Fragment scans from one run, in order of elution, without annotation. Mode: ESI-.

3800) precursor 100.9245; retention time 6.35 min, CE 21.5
Peak m/z = 99.924,100.902,100.925,100.932,100.965
Int. = 34,1,31,100,1

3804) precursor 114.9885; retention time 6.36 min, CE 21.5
Peak m/z = 68.994,97.930,99.924
Int. = 6,9,100

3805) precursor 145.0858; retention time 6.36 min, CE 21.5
Peak m/z = 99.924,100.932,101.932,115.919,116.919,116.927
Int. = 6,72,10,100,10,5

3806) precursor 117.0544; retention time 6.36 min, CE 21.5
Peak m/z = 99.924,100.924
Int. = 100,15

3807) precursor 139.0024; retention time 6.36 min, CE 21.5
Peak m/z = 111.007,139.003
Int. = 80,100

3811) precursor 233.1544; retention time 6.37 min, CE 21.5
Peak m/z = 55.948,83.049,97.065,233.154
Int. = 1,2,1,100

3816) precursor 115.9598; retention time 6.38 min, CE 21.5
Peak m/z = 99.924
Int. = 100

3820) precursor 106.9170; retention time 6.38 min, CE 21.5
Peak m/z = 65.997,79.087,81.009,89.924,90.922,91.080,106.917
Int. = 39,23,19,48,31,23,100

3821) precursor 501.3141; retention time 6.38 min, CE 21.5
Peak m/z = 85.007,112.984,120.150,154.972,501.314
Int. = 2,3,2,2,100

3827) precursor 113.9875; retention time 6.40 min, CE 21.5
Peak m/z = 68.994,69.998,97.930,113.988
Int. = 100,97,70,16

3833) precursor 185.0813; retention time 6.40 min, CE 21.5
Peak m/z = 97.065,99.924,123.080,125.096,127.888,138.889,140.867,140.899,141.091,156.894,185.081
Int. = 10,17,14,24,14,9,12,45,100,72,96

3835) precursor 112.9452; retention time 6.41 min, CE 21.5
Peak m/z = 68.994
Int. = 100

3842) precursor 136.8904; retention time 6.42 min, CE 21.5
Peak m/z = 53.988,66.091,93.033,136.890
Int. = 1,1,9,100

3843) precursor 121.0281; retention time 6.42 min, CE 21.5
Peak m/z = 70.059,94.028,121.028
Int. = 2,2,100

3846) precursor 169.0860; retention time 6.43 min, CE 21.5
Peak m/z = 71.049,125.059,125.096,141.091,169.086
Int. = 9,7,100,6,42

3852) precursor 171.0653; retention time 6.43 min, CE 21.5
Peak m/z = 63.018,75.026,106.943,109.065,127.075,153.090,171.065
Int. = 8,9,8,18,100,10,45

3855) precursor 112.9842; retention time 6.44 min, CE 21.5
Peak m/z = 68.994,112.984
Int. = 100,9

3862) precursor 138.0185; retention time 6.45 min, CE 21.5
Peak m/z = 75.075,76.895,108.012,108.020,127.108,138.018
Int. = 4,4,4,11,4,100

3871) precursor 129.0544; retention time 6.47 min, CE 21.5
Peak m/z = 70.877,70.881,84.983,85.028,97.930,99.924,124.137,129.055
Int. = 100,22,21,53,22,88,17,33

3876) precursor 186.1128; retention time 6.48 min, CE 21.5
Peak m/z = 125.096,127.888,142.897,158.892,169.086,181.921,186.113
Int. = 67,4,7,10,4,3,100

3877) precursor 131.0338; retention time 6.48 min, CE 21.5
Peak m/z = 85.064,87.044,98.938,99.924,113.925,131.034
Int. = 13,32,8,34,100,13

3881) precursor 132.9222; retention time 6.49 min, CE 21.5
Peak m/z = 100.932,115.919,132.922
Int. = 9,100,21

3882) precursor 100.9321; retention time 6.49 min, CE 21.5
Peak m/z = 99.924,100.925,100.932,100.967
Int. = 29,27,100,1

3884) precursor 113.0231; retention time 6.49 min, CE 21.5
Peak m/z = 68.994
Int. = 100

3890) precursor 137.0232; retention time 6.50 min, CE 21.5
Peak m/z = 57.939,93.033,94.975,108.020,137.024
Int. = 15,85,13,23,100

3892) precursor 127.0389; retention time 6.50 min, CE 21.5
Peak m/z = 61.190,70.625,70.629,81.323,83.049
Int. = 25,100,58,23,54

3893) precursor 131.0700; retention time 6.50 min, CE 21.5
Peak m/z = 85.064,87.044,98.937,99.924,113.925,131.070
Int. = 7,20,6,45,100,15

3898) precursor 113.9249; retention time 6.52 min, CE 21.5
Peak m/z = 68.994,69.998,97.930,113.925
Int. = 21,19,10,100

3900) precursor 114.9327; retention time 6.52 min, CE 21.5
Peak m/z = 68.994,97.930,99.924,114.933
Int. = 8,9,80,100

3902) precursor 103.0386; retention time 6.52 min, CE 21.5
Peak m/z = 57.033,59.048,99.924,100.925,103.039
Int. = 91,11,40,100,57

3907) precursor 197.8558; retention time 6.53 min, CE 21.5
Peak m/z = 99.924,153.091,197.856
Int. = 5,6,100

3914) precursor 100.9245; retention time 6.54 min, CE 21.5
Peak m/z = 83.929,100.925
Int. = 2,100

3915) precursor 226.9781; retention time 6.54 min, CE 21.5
Peak m/z = 68.994,112.984
Int. = 6,100

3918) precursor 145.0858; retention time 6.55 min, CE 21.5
Peak m/z = 99.924,100.932,101.932,115.919,116.919,116.927
Int. = 7,76,8,100,10,4

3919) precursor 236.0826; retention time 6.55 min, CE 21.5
Peak m/z = 91.930,103.919,114.970,145.929,170.219,174.009,176.024,177.895,178.040,190.927,236.083
Int. = 25,32,12,21,13,30,75,14,100,14,26

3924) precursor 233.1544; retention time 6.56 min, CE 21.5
Peak m/z = 188.942,224.008,233.154
Int. = 1,1,100

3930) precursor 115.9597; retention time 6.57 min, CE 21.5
Peak m/z = 70.492,99.924
Int. = 14,100

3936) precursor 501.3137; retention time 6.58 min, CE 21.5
Peak m/z = 53.006,88.105,112.984,151.969,376.065,501.314
Int. = 2,2,3,2,2,100

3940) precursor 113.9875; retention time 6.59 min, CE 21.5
Peak m/z = 68.994,69.998,97.930,113.987
Int. = 100,97,40,19

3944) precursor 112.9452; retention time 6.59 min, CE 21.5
Peak m/z = 68.994
Int. = 100

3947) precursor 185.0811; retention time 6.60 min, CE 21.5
Peak m/z = 71.054,71.058,123.080,125.096,139.890,140.899,141.091,141.904,156.894,185.081
Int. = 39,17,12,16,9,45,100,17,84,91

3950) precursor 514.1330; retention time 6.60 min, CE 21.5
Peak m/z = 70.894,70.898,99.924,115.919,156.959,158.974,159.918,199.850,200.858,258.902,355.159,437.361,455.082,497.117
Int. = 21,15,100,13,11,14,6,66,82,11,44,7,10,7

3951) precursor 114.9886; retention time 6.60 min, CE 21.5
Peak m/z = 68.994,97.930,99.924
Int. = 11,12,100

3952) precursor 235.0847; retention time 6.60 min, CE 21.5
Peak m/z = 60.914,90.932,103.919,106.927,145.016,146.958,181.808,212.884
Int. = 28,42,57,36,100,40,33,35

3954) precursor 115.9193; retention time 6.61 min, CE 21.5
Peak m/z = 70.806,99.924,115.919
Int. = 2,12,100

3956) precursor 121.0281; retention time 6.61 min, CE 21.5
Peak m/z = 90.987,94.028,103.965,121.028
Int. = 1,3,1,100

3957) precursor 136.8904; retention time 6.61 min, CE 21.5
Peak m/z = 70.403,84.201,92.218,93.033,107.530,119.218,129.537,136.890
Int. = 13,1,1,9,1,2,2,100

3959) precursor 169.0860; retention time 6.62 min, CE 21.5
Peak m/z = 70.037,71.049,97.064,125.060,125.096,126.099,169.086
Int. = 39,12,4,6,100,6,43

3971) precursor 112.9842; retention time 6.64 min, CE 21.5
Peak m/z = 68.994,112.984
Int. = 100,10

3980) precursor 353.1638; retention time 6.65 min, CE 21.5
Peak m/z = 53.025,69.916,114.933,241.816,353.163
Int. = 2,2,9,2,100

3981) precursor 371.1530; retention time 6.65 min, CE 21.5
Peak m/z = 100.932,115.919,195.102,339.162,353.212,371.153
Int. = 5,15,6,41,4,100

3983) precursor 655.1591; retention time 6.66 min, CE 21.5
Peak m/z = 91.021,165.040,196.913,223.028,239.059,297.047,330.962
Int. = 100,72,6,10,12,11,7

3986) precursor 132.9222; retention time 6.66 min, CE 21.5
Peak m/z = 100.932,115.919,132.922
Int. = 9,100,19

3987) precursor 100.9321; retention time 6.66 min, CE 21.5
Peak m/z = 99.924,100.902,100.925,100.932,100.966
Int. = 26,1,21,100,1

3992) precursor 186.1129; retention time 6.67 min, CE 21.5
Peak m/z = 99.924,125.096,126.099,127.888,139.888,141.904,142.897,158.892,186.113
Int. = 3,80,4,5,4,8,12,19,100

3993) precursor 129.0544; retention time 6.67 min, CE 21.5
Peak m/z = 70.878,70.881,75.035,76.887,85.028,91.102,99.924,129.054
Int. = 100,35,14,15,23,16,44,26

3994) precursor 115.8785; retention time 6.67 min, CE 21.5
Peak m/z = 70.628,99.924
Int. = 15,100

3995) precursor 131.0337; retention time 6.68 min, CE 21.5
Peak m/z = 85.064,87.044,98.938,99.924,113.925,131.034
Int. = 13,29,5,27,100,11

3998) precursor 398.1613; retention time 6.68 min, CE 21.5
Peak m/z = 53.025,97.930,98.938,113.925,118.879,142.927,170.877,214.826,260.729,310.110,353.164
Int. = 16,72,14,42,11,34,10,11,12,12,100

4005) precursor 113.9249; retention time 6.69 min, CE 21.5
Peak m/z = 68.994,69.998,70.933,97.930,113.925
Int. = 38,37,4,11,100

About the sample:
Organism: Solanum lycopersicum
Acquired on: Thermo Q Exactive Plus Orbitrap
Treatment: hypoxia (48 h waterlogging)
Material: roots
Strain: Moneymaker
Extract: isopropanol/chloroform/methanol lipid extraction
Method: C30 reversed phase, negative mode
Project: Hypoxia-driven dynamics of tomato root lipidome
